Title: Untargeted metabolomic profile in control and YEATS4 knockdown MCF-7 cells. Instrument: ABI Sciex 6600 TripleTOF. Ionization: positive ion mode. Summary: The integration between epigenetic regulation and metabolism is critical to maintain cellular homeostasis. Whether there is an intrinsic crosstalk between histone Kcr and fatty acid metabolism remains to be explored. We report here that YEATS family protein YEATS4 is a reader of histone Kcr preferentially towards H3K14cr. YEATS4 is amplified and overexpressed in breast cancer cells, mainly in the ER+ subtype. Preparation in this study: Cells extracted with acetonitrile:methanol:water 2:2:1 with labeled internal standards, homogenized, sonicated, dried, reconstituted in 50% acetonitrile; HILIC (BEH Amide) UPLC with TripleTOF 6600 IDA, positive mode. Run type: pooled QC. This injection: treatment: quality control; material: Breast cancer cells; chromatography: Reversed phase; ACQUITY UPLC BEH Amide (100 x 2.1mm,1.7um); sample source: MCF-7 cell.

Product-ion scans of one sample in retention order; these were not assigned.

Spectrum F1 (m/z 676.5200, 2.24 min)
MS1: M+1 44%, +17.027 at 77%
184.0811,"100" / 676.5223,"33" / 535.4949,"6"

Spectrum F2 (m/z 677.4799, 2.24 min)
184.0811,"100" / 185.0835,"11" / 536.5035,"10" / 535.5015,"4"

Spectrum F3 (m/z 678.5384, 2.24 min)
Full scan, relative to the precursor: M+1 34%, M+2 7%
184.0811,"100" / 678.5379,"38"

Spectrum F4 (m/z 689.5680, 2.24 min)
548.5035,"100" / 547.4968,"57"

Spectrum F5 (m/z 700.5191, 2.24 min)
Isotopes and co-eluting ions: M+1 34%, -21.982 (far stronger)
700.5169,"100" / 549.5078,"87" / 641.4336,"24" / 517.4442,"10" / 146.9857,"7" / 690.5320,"4" / 495.4614,"3" / 86.0988,"3"

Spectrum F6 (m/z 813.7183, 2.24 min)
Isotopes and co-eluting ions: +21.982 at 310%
700.5244,"100" / 641.4443,"27" / 184.0791,"25" / 813.7172,"14" / 517.4410,"7" / 185.0815,"4"

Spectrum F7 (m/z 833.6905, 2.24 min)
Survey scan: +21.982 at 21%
184.0811,"100" / 813.6611,"5"

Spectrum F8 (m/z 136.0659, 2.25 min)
119.0377,"100" / 136.0653,"43" / 94.0435,"16" / 92.0265,"15" / 67.0322,"9" / 109.0139,"9" / 65.0156,"7" / 91.0570,"5"
77.0187,"4"

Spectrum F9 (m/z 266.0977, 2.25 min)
136.0653,"100" / 119.0407,"8" / 266.0993,"8" / 73.0276,"5" / 101.0618,"5" / 103.0395,"5" / 59.0479,"3" / 87.0455,"3"
92.0278,"3" / 94.0449,"3" / 100.0795,"3" / 131.0389,"3"

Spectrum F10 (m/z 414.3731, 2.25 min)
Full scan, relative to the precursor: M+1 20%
85.0289,"100" / 414.3703,"45" / 136.0669,"44" / 355.2994,"27" / 60.0827,"14" / 71.0867,"14" / 412.1904,"14" / 53.9337,"7"
80.9186,"7" / 124.1405,"7" / 259.8549,"7" / 266.0924,"7" / 354.8254,"7" / 379.3327,"7" / 389.7192,"7" / 259.2503,"6"
260.1245,"6" / 261.0047,"6"

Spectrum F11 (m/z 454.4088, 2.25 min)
454.4090,"100" / 85.0289,"45" / 395.3353,"18" / 60.0827,"9" / 293.2920,"9" / 81.0337,"4" / 97.0879,"4" / 99.0810,"4"
144.1102,"4" / 151.1552,"4" / 233.0648,"4" / 241.1581,"4" / 262.0456,"4" / 282.2944,"4" / 313.2727,"4" / 355.3074,"4"
367.3848,"4" / 376.0688,"4"

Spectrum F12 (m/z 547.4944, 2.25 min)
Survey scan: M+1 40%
547.4935,"100" / 237.2349,"14" / 97.1031,"13" / 95.0862,"12" / 83.0872,"8" / 137.1362,"6" / 67.0587,"5" / 69.0703,"5"
121.1058,"5" / 123.1185,"5" / 454.4120,"5" / 81.0729,"4" / 109.1035,"4" / 111.1238,"4" / 107.0915,"3" / 135.1259,"3"
149.1404,"3" / 219.2174,"3"

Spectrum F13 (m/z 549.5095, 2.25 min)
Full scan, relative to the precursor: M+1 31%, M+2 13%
549.5045,"100" / 547.4968,"27" / 83.0859,"11" / 237.2327,"11" / 57.0712,"8" / 95.0904,"8" / 121.1043,"8" / 239.2414,"8"
71.0867,"6" / 81.0729,"6" / 97.1073,"6" / 109.0991,"6" / 123.1216,"6" / 135.1178,"6" / 149.1353,"6" / 43.0553,"4"
67.0587,"4" / 69.0749,"4"

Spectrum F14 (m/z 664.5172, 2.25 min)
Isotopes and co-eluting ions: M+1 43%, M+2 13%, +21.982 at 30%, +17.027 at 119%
184.0791,"100" / 523.4814,"38" / 664.5206,"31" / 549.5111,"7" / 522.4626,"4" / 521.4608,"3"

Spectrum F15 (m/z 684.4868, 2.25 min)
543.4661,"100" / 429.1033,"70" / 641.4371,"63" / 664.5206,"61" / 164.0154,"58" / 184.0791,"58" / 523.4846,"55" / 341.0322,"29"
355.0770,"29" / 521.4833,"29" / 221.0941,"22" / 281.0703,"22" / 120.9713,"14" / 445.1427,"14" / 207.0438,"7" / 233.9453,"7"
254.2534,"7" / 295.0999,"7"

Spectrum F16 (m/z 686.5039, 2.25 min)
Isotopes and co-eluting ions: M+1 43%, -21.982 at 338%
545.4763,"100" / 686.5015,"51" / 684.4924,"20" / 627.4232,"16" / 641.4336,"12" / 44.0495,"8" / 164.0154,"8" / 184.0887,"8"
221.0983,"8" / 263.2528,"8" / 341.0322,"8" / 355.0822,"8" / 431.0969,"8" / 503.4295,"8" / 521.4800,"8" / 543.4760,"8"
684.2130,"8" / 146.9892,"4"

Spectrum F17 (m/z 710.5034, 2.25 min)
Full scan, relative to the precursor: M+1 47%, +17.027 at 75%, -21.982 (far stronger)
710.5098,"100" / 164.0136,"25" / 667.4583,"25" / 569.4756,"18" / 547.4902,"9" / 184.0753,"8" / 545.4927,"7" / 186.0867,"5"
185.0854,"4" / 686.4830,"4" / 109.1064,"3" / 120.9744,"3" / 187.0965,"3" / 413.2154,"3" / 450.3051,"3" / 456.2713,"3"
587.4742,"3" / 623.4025,"3"

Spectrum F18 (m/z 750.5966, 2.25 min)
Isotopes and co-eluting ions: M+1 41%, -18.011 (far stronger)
750.5920,"100" / 184.0791,"77" / 710.5023,"46" / 667.4547,"10" / 609.4943,"9" / 185.0777,"8" / 569.4923,"8" / 547.4869,"6"
86.0988,"4" / 120.9713,"4" / 164.0190,"4" / 285.2466,"4" / 325.2882,"4" / 463.2957,"4" / 496.3283,"4" / 504.3538,"4"
732.4906,"4"

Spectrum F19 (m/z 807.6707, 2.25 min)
184.0811,"100" / 807.6670,"43" / 750.5881,"7"

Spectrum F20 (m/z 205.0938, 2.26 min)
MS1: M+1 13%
130.0660,"100" / 132.0853,"100" / 71.0548,"50" / 120.0505,"50" / 131.0874,"50" / 149.0308,"50" / 178.1484,"50" / 190.1173,"50"
63.8852,"43" / 66.9196,"43" / 68.0475,"43" / 69.8951,"43" / 71.9520,"43" / 76.0880,"43" / 77.0521,"43" / 79.0611,"43"
80.1092,"43" / 132.8795,"43"

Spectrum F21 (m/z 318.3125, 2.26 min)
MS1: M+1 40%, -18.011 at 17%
60.0447,"100" / 282.2925,"30" / 264.2712,"22" / 71.0868,"15" / 270.2954,"15" / 300.2943,"15" / 41.0271,"7" / 43.0213,"7"
44.0515,"7" / 56.0535,"7" / 69.0727,"7" / 79.0511,"7" / 90.0595,"7" / 91.0518,"7" / 93.0704,"7" / 95.0864,"7"
97.1116,"7" / 98.9735,"7"

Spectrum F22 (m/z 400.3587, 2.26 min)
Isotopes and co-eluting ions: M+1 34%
85.0303,"100" / 400.3592,"46" / 341.2871,"17" / 60.0817,"16" / 239.2461,"9" / 95.0960,"5" / 144.1020,"5"

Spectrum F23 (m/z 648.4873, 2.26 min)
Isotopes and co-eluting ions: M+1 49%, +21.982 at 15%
184.0852,"100" / 507.4619,"41" / 648.4908,"28" / 428.3998,"24" / 85.0303,"14" / 369.3328,"9" / 89.0474,"5" / 125.0065,"5"
240.2471,"5" / 256.8960,"5" / 280.2914,"5" / 303.1479,"5" / 362.3440,"5" / 390.8054,"5" / 433.0139,"5" / 539.4773,"5"
551.8239,"5" / 572.7679,"5"

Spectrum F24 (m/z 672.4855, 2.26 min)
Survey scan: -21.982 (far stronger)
672.4866,"100" / 184.0775,"92" / 613.4048,"72" / 648.4979,"28" / 86.1028,"19" / 467.4317,"19" / 489.3996,"19" / 507.4556,"19"
146.9877,"9" / 156.1252,"9" / 178.1559,"9" / 284.7868,"9" / 300.1238,"9" / 350.2899,"9" / 387.0278,"9" / 516.7068,"9"
531.4643,"9" / 534.3062,"9"

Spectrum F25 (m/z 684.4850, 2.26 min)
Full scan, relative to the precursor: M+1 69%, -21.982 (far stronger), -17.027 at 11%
684.4899,"100" / 164.0121,"59" / 641.4347,"56" / 543.4572,"31" / 429.1011,"29" / 672.5012,"19" / 355.0881,"15" / 521.4810,"15"
221.0965,"11" / 120.9700,"7" / 184.0833,"7" / 207.0361,"7" / 341.0327,"7" / 146.0775,"4" / 146.9809,"4" / 255.1465,"4"
281.0684,"4" / 295.1269,"4"

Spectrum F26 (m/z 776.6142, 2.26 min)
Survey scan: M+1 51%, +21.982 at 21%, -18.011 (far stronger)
776.6119,"100" / 184.0795,"68" / 684.4862,"4" / 758.5923,"4" / 522.3767,"3" / 601.5414,"3"

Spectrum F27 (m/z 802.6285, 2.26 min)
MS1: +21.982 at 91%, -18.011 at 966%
184.0814,"100" / 776.6080,"98" / 784.6260,"56" / 661.5073,"8" / 86.1002,"5" / 701.5302,"5" / 743.5292,"5" / 758.6194,"5"

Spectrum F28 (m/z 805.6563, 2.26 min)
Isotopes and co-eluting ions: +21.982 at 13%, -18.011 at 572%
184.0795,"100" / 805.6447,"53" / 802.6238,"11" / 86.0989,"5" / 784.6024,"5" / 651.5722,"3" / 787.6206,"3"

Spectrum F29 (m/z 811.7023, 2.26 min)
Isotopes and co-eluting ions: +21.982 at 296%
184.0795,"100" / 805.6526,"22" / 185.0838,"7" / 262.0574,"7" / 670.5746,"7" / 726.5437,"7" / 104.1095,"4" / 186.0793,"4"

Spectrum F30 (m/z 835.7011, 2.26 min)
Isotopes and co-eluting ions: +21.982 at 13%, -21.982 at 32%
184.0814,"100" / 835.7099,"61" / 811.6193,"11" / 185.0857,"4"

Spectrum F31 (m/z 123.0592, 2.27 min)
80.0513,"100" / 78.0372,"31" / 42.0351,"16" / 123.0610,"13" / 41.0280,"8" / 53.0416,"8" / 82.0567,"8" / 106.0340,"6"
52.0200,"4" / 96.0536,"4" / 107.0626,"4"

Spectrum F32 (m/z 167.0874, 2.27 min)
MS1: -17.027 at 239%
122.0637,"100" / 94.0655,"73" / 81.0452,"71" / 150.0603,"63" / 67.0565,"55" / 149.0772,"48" / 121.0813,"31" / 53.0375,"14"
77.0423,"13" / 42.0351,"10" / 80.0526,"10" / 106.0673,"10" / 139.1052,"10" / 65.0440,"8" / 93.0568,"8" / 95.0535,"8"
104.0564,"8" / 108.0449,"8"

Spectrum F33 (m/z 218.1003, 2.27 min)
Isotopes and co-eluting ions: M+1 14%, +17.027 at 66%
145.0805,"100" / 147.0593,"18" / 118.0677,"9" / 146.0656,"8" / 130.0692,"5" / 157.0802,"5" / 74.0255,"3" / 83.0643,"3"
84.0444,"3"

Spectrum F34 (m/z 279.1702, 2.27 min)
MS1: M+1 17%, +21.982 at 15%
149.0291,"100" / 57.0703,"17" / 201.0539,"10"

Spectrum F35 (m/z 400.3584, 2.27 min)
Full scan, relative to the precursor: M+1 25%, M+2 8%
85.0303,"100" / 400.3620,"34" / 149.0291,"14" / 60.0828,"10" / 341.2794,"6" / 144.1071,"4" / 239.2483,"3"

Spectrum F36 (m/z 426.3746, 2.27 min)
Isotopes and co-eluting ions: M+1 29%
426.3748,"100" / 85.0303,"96" / 60.0817,"14" / 367.2965,"11" / 400.3536,"8" / 144.1071,"5" / 283.1953,"5" / 57.0352,"3"
101.0634,"3" / 111.0811,"3" / 121.1091,"3" / 157.0555,"3" / 241.1498,"3" / 247.2484,"3" / 265.2614,"3" / 269.1852,"3"
297.2166,"3" / 341.2897,"3"

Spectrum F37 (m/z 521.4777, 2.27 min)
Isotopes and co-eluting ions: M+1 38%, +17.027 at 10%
521.4745,"100" / 428.3882,"42" / 211.2104,"34" / 69.0727,"23" / 85.1029,"18" / 109.1037,"18" / 123.1187,"18" / 71.0880,"12"
81.0756,"12" / 83.0899,"12" / 95.0878,"12" / 237.2331,"12" / 369.3085,"12" / 57.0713,"6" / 67.0553,"6" / 107.0291,"6"
111.1166,"6" / 137.1381,"6"

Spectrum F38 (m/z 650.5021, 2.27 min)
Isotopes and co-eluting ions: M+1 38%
184.0814,"100" / 650.5036,"26" / 509.4679,"4"

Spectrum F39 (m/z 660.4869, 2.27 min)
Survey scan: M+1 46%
519.4578,"100" / 184.0775,"24" / 650.5036,"16"

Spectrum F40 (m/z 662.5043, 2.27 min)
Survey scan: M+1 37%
521.4777,"100"

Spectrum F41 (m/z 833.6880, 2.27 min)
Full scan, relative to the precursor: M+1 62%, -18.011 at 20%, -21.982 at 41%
184.0775,"100" / 521.4745,"97" / 833.6879,"92"

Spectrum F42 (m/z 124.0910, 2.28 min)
42.0351,"100" / 79.0386,"17" / 78.0360,"11" / 81.0592,"11" / 41.0262,"6" / 54.0401,"6" / 58.0673,"6" / 69.0459,"6"
80.0488,"6" / 106.0442,"6" / 40.0598,"5" / 44.0729,"5" / 50.0722,"5" / 52.0291,"5" / 56.0503,"5" / 58.9930,"5"
62.9139,"5" / 63.8863,"5"

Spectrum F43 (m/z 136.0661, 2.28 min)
119.0379,"100" / 136.0655,"50" / 92.0253,"21" / 94.0409,"13" / 109.0538,"8" / 65.0134,"7" / 67.0300,"6" / 82.0440,"3"

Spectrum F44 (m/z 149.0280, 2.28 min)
65.0395,"100" / 119.0425,"21" / 121.0365,"21" / 93.0338,"17" / 136.0639,"13" / 67.0358,"8" / 92.0280,"8" / 94.0464,"8"
104.0521,"8" / 77.0386,"4" / 91.0585,"4" / 103.0439,"4" / 107.0713,"4" / 113.8532,"4" / 128.0544,"4" / 132.0514,"4"
43.0692,"4" / 44.0533,"4"

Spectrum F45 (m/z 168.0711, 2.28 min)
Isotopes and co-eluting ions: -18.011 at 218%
94.0668,"100" / 150.0603,"82" / 67.0553,"47" / 122.0622,"45" / 106.0659,"14" / 77.0423,"10" / 53.0386,"7" / 95.0713,"7"
123.0688,"6" / 65.0395,"5" / 151.0622,"4" / 45.0354,"3" / 148.0426,"3"

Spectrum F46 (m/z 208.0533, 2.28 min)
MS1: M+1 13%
61.0123,"100" / 193.1522,"32" / 56.0503,"21" / 58.9941,"19" / 94.0696,"15" / 178.1241,"15" / 192.1457,"15" / 80.0513,"11"
86.9932,"11" / 114.0452,"11" / 150.0534,"11" / 160.0479,"11" / 41.0370,"8" / 53.0386,"8" / 74.0594,"8" / 76.0231,"8"
82.0669,"8" / 86.0624,"8"

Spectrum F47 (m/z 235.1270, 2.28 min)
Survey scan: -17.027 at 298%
110.0717,"100" / 235.1252,"65" / 70.0656,"47" / 162.1080,"23" / 208.1761,"23" / 217.1212,"23" / 61.0112,"15" / 82.0567,"15"
101.0606,"15" / 121.0334,"15" / 156.0743,"15" / 166.0648,"15" / 195.0083,"15" / 43.0213,"8" / 57.0565,"8" / 81.0339,"8"
83.0476,"8" / 93.0514,"8"

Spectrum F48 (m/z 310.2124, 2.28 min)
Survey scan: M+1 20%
310.2113,"100" / 101.0620,"60" / 180.0669,"60" / 198.0819,"60" / 236.1348,"60" / 254.1508,"60" / 57.0735,"40" / 128.0528,"40"
137.1019,"40" / 149.0257,"40" / 208.1396,"40" / 223.9877,"40" / 292.1936,"40" / 81.0402,"20" / 87.0483,"20" / 97.0645,"20"
100.0417,"20" / 102.1003,"20"

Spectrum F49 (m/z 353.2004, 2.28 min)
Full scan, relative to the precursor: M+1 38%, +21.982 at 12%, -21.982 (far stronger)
275.2183,"100" / 57.9955,"9" / 249.1991,"9" / 73.0253,"4" / 95.0823,"4" / 122.9363,"4" / 123.0907,"4" / 127.0496,"4"
152.0709,"4" / 170.0841,"4" / 253.2375,"4" / 254.9131,"4" / 264.2164,"4" / 277.2598,"4" / 301.6816,"4" / 310.2088,"4"
313.1465,"4" / 328.2102,"4"

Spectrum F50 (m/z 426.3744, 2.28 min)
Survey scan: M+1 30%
85.0316,"100" / 426.3748,"81" / 60.0817,"12" / 367.2965,"11" / 144.1054,"7" / 69.0704,"4" / 265.2614,"4" / 275.2276,"4"
283.1977,"4"

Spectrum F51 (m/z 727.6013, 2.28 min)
426.3748,"100" / 668.5455,"85" / 146.9860,"54" / 544.4733,"54" / 85.0290,"43" / 86.1002,"32" / 184.0833,"32" / 700.5107,"32"
320.8481,"21" / 367.2992,"21" / 522.4764,"21" / 601.1693,"21" / 641.4312,"21" / 669.4615,"21" / 695.4797,"21" / 58.0148,"11"
60.0839,"11" / 105.0955,"11"

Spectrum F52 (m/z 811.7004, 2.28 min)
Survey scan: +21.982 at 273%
184.0795,"100" / 727.5404,"24" / 262.0575,"16" / 726.5438,"9" / 185.0838,"7" / 670.6002,"7" / 361.2908,"4" / 522.4764,"4"
544.4832,"4" / 599.5370,"4" / 668.4728,"4"

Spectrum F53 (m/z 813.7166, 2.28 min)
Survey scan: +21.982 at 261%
184.0776,"100" / 811.6434,"18" / 185.0838,"8" / 362.2852,"8" / 672.6070,"8" / 728.5833,"8" / 726.5400,"6" / 186.0793,"4"
262.0688,"4" / 269.2360,"4" / 361.2988,"4" / 452.3241,"4" / 502.3147,"4" / 654.5784,"4" / 670.5784,"4" / 733.6068,"4"
754.4988,"4" / 755.5762,"4"

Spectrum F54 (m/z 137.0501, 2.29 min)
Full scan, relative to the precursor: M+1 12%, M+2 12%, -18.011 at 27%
110.0363,"100" / 119.0425,"100" / 55.0302,"80" / 120.0459,"80" / 92.0307,"60" / 94.0696,"60" / 137.0493,"60" / 67.0289,"40"
79.0461,"40" / 82.0466,"40" / 95.0618,"40" / 65.0395,"20" / 66.0202,"20" / 68.0348,"20" / 71.0607,"20" / 78.0385,"20"
93.0378,"20" / 109.0596,"20"

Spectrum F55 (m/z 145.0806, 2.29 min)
118.0693,"100" / 91.0558,"54" / 62.9318,"51" / 145.0822,"22" / 82.0287,"16" / 54.0360,"12" / 117.0666,"12" / 71.0643,"8"
97.0770,"8" / 43.0167,"4" / 44.0142,"4" / 55.0240,"4" / 70.0056,"4" / 72.0462,"4" / 77.0213,"4" / 90.9392,"4"
92.0280,"4" / 94.0450,"4"

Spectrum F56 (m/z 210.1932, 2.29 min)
59.0481,"100" / 150.0620,"69" / 67.0576,"28" / 70.0656,"28" / 125.0411,"28" / 57.0352,"14" / 58.0662,"14" / 60.0469,"14"
60.9915,"14" / 63.0076,"14" / 79.0523,"14" / 87.0443,"14" / 88.0766,"14" / 88.9851,"14" / 94.0682,"14" / 97.0008,"14"
109.1066,"14" / 112.0578,"14"

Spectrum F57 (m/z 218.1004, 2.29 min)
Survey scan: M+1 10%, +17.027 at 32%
145.0805,"100" / 147.0610,"29" / 118.0693,"15" / 157.0820,"5" / 146.0674,"4" / 84.0496,"3" / 130.0692,"3" / 173.0810,"3"

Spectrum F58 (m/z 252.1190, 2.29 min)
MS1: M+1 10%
136.0655,"100" / 99.0462,"5"

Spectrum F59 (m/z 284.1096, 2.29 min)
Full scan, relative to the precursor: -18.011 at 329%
136.0672,"100" / 137.0476,"12" / 266.2993,"7" / 138.0530,"6" / 73.0313,"4"

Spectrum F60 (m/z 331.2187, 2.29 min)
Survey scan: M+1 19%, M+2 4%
210.1925,"100" / 268.1832,"77" / 251.1552,"29" / 286.1973,"26" / 97.0119,"20" / 314.1894,"18" / 137.0460,"9" / 225.1396,"9"
95.0892,"8" / 285.2091,"8" / 81.0718,"8" / 86.0077,"8" / 132.0126,"7" / 173.1420,"6" / 67.0553,"6" / 93.0731,"6"
107.0888,"6" / 331.2189,"6"

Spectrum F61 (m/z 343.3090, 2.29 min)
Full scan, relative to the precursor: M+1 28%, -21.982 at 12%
240.2384,"100" / 210.1945,"86" / 268.1832,"59" / 286.1949,"44" / 251.1575,"22" / 314.1918,"13" / 81.0731,"10" / 97.0133,"10"
236.2082,"10" / 252.2121,"10" / 285.2115,"10" / 86.9906,"7" / 95.0878,"7" / 132.0207,"7" / 137.0460,"7" / 147.1189,"7"
163.1511,"7" / 173.1402,"7"

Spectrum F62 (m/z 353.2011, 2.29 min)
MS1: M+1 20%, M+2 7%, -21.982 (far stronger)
275.2160,"100" / 240.2450,"18" / 353.2051,"7" / 74.0582,"4" / 77.0361,"4" / 88.9493,"4" / 109.9081,"4" / 111.0292,"4"
120.0597,"4" / 167.8117,"4" / 249.2146,"4" / 269.8913,"4" / 276.1540,"4" / 303.8752,"4" / 244.8236,"3" / 248.0734,"3"
253.2353,"3" / 254.0567,"3"

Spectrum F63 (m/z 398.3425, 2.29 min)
85.0303,"100" / 398.3456,"36" / 275.2253,"13" / 60.0828,"10" / 109.1081,"5" / 144.1071,"5" / 227.1304,"5" / 321.2283,"5"
339.2651,"5"

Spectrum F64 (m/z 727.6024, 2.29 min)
668.5273,"100" / 184.0814,"46" / 398.3372,"33" / 544.4668,"33" / 85.0277,"25" / 146.9945,"25" / 700.5070,"25" / 86.0989,"16"
179.9877,"16" / 543.4703,"16" / 586.5253,"16" / 667.4595,"16" / 67.9201,"8" / 81.9766,"8" / 185.0838,"8" / 236.0981,"8"
339.2573,"8" / 370.2923,"8"

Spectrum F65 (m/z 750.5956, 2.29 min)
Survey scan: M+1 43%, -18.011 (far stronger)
750.6010,"100" / 184.0795,"81" / 727.5291,"16" / 668.4401,"5" / 609.5023,"3"

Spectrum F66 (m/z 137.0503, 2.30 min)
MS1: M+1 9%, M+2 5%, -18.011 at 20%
119.0409,"100" / 110.0378,"73" / 137.0525,"58" / 94.0409,"56" / 120.0474,"32" / 82.0414,"24" / 92.0280,"24" / 55.0312,"16"
67.0300,"16" / 95.0453,"16" / 65.0180,"8" / 66.0361,"8" / 68.0255,"8" / 78.0385,"8" / 93.0175,"8" / 122.0870,"8"
43.9443,"7" / 45.0703,"7"

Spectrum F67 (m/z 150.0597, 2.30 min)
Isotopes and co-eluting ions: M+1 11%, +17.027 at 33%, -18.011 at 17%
94.0682,"100" / 67.0576,"64" / 77.0398,"48" / 79.0561,"48" / 65.0406,"39" / 66.0430,"29" / 78.0347,"29" / 106.0702,"29"
41.0388,"19" / 53.0385,"19" / 55.0198,"19" / 92.0536,"19" / 93.0622,"19" / 95.0508,"19" / 105.0479,"19" / 109.0112,"19"
122.0311,"19" / 43.0185,"10"

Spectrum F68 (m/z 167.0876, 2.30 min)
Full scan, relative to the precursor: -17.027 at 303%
122.0637,"100" / 94.0682,"96" / 67.0553,"58" / 150.0568,"49" / 81.0465,"39" / 53.0385,"27" / 149.0789,"26" / 80.0513,"22"
121.0751,"14" / 77.0423,"13" / 78.0347,"10" / 106.0659,"10" / 42.0351,"8" / 65.0418,"8" / 92.0522,"8" / 93.0622,"8"
95.0549,"8" / 104.0521,"8"

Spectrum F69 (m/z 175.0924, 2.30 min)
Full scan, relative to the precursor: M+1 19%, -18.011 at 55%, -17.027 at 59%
130.0692,"100" / 132.0465,"92" / 104.0507,"21" / 118.0662,"8" / 157.0837,"8" / 77.0410,"6" / 128.0527,"6" / 156.0742,"6"
94.0654,"4" / 103.0553,"4" / 105.0422,"4" / 117.0559,"4" / 122.0699,"4" / 140.0566,"4" / 146.0639,"4" / 147.0712,"4"
149.0737,"4" / 150.0637,"4"

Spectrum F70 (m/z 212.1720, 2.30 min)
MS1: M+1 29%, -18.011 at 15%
132.0481,"100" / 82.0516,"67" / 93.0582,"67" / 94.0695,"67" / 107.0611,"67" / 130.0628,"67" / 195.1005,"67" / 41.0388,"33"
45.0325,"33" / 55.0114,"33" / 70.0655,"33" / 72.0844,"33" / 72.9605,"33" / 77.0410,"33" / 79.0586,"33" / 92.0495,"33"
100.0220,"33" / 103.9561,"33"

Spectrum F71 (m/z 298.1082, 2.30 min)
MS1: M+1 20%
136.0655,"100"

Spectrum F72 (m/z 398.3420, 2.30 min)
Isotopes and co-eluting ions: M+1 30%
85.0290,"100" / 398.3398,"58" / 60.0828,"10" / 136.0638,"10" / 339.2676,"10" / 95.0864,"7" / 57.0703,"5" / 144.1054,"5"
237.2331,"5" / 255.1802,"5" / 293.1937,"5" / 298.3515,"5"

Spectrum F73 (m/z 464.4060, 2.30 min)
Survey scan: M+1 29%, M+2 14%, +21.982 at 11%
464.4102,"100" / 125.0018,"20" / 86.0963,"12" / 184.0794,"12" / 343.0340,"12" / 398.3398,"12" / 85.0303,"8" / 341.0275,"8"
60.0817,"4" / 213.1223,"4" / 239.7245,"4" / 283.1881,"4" / 283.9525,"4" / 293.1937,"4" / 304.7871,"4" / 321.2131,"4"
339.2650,"4" / 405.3349,"4"

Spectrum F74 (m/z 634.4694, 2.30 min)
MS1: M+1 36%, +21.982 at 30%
493.4402,"100" / 184.0813,"57" / 464.4102,"17" / 283.2496,"12" / 44.0496,"6" / 86.0976,"6" / 116.0243,"6" / 124.9971,"6"
166.0702,"6" / 185.0837,"6" / 211.2124,"6" / 254.7358,"6" / 258.0867,"6" / 264.1067,"6" / 276.1189,"6" / 292.2824,"6"
293.0830,"6" / 308.0146,"6"
